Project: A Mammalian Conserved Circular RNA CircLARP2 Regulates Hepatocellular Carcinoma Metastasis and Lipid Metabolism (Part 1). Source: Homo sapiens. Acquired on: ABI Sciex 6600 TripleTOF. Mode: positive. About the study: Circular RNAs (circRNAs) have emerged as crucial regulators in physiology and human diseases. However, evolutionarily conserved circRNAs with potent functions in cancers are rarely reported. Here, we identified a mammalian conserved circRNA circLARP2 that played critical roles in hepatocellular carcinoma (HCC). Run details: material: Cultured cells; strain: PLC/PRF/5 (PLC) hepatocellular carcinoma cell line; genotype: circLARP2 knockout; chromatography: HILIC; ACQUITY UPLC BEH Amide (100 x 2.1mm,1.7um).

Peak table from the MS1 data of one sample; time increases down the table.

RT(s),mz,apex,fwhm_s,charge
278,246.134,8.2e3,6,1
278,194.023,4.3e3,5,-
278,188.004,3.6e3,9,-
278,105.056,3.2e3,10,-
278,106.047,2.4e3,9,-
279,136.651,5.7e3,10,-
279,232.048,2.4e3,11,-
280,102.090,1.1e4,12,-
280,92.048,2.5e3,9,-
280,161.127,6.2e3,7,-
280,98.974,6.2e3,17,-
281,175.118,4.8e3,13,-
281,121.104,3.2e3,12,-
281,84.080,2.7e3,5,-
282,144.101,8.5e3,7,-
282,349.071,5.2e3,6,1
282,261.052,3.5e3,4,-
282,124.024,2.6e3,17,-
283,184.056,1.2e4,6,1
283,405.059,6.8e3,6,-
283,389.088,3.8e3,3,-
283,263.143,2.6e3,9,-
283,566.123,2.3e3,3,-
284,282.119,1.9e4,4,1
284,206.039,1.4e4,6,-
284,361.088,1.1e4,6,1
284,232.170,8.3e3,10,1
284,200.029,7.6e3,7,-
284,405.064,7.5e3,4,-
284,166.047,7.4e3,5,-
284,383.070,6.4e3,5,1
284,399.046,4.0e3,5,-
284,254.149,3.6e3,3,-
284,478.994,2.6e3,5,-
284,582.091,2.3e3,4,-
284,588.112,2.1e3,4,-
284,307.031,5.3e3,5,-
285,421.034,1.3e4,5,1
285,344.987,2.4e3,6,-
285,494.977,2.3e3,5,-
